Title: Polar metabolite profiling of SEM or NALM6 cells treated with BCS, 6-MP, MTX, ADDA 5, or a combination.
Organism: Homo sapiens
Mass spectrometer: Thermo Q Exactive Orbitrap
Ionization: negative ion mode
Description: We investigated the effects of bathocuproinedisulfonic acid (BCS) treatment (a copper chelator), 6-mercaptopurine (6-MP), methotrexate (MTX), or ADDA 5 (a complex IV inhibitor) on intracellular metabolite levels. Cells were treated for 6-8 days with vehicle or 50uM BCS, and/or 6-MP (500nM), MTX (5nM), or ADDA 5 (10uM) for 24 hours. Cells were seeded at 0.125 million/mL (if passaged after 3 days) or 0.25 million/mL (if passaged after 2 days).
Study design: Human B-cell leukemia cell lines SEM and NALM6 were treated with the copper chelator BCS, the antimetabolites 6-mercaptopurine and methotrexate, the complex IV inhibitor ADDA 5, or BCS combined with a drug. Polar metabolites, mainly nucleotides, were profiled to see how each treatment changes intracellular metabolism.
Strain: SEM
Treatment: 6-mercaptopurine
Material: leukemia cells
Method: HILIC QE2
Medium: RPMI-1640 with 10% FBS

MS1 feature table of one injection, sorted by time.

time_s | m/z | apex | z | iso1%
287 | 200.984 | 1.9e6 | - | -
287 | 243.990 | 1.9e6 | - | -
287 | 247.977 | 1.7e6 | - | -
287 | 202.996 | 1.4e6 | - | -
287 | 141.986 | 1.4e6 | - | -
287 | 123.016 | 9.0e5 | - | -
289 | 225.997 | 2.8e6 | - | -
289 | 234.985 | 2.7e6 | - | -
289 | 212.018 | 2.5e6 | - | -
289 | 189.980 | 2.2e6 | - | -
289 | 235.978 | 2.0e6 | - | -
289 | 201.997 | 1.6e6 | - | -
290 | 184.023 | 2.8e6 | - | -
290 | 229.976 | 2.6e6 | - | -
290 | 228.997 | 2.5e6 | - | -
290 | 198.015 | 2.3e6 | - | -
290 | 228.008 | 2.2e6 | - | -
290 | 394.750 | 2.1e6 | - | -
290 | 307.129 | 1.9e6 | - | -
290 | 259.963 | 1.6e6 | - | -
290 | 260.089 | 1.2e6 | - | -
290 | 138.944 | 1.2e6 | - | -
292 | 167.006 | 9.9e5 | - | -
296 | 398.956 | 2.8e6 | - | -
296 | 292.965 | 2.5e6 | - | -
296 | 230.009 | 9.4e5 | - | -
297 | 307.000 | 2.8e6 | - | -
297 | 260.096 | 1.1e6 | - | -
297 | 289.983 | 9.0e5 | - | -
297 | 228.997 | 2.9e6 | - | -
297 | 244.007 | 8.1e5 | - | -
300 | 261.990 | 1.4e6 | - | -
300 | 227.010 | 1.1e6 | - | -
301 | 258.874 | 1.1e6 | - | -
302 | 129.021 | 1.7e6 | - | -
302 | 164.019 | 1.3e6 | - | -
303 | 232.986 | 2.8e6 | - | -
303 | 243.985 | 2.1e6 | - | -
303 | 229.016 | 1.9e6 | - | -
303 | 275.013 | 1.7e6 | - | -
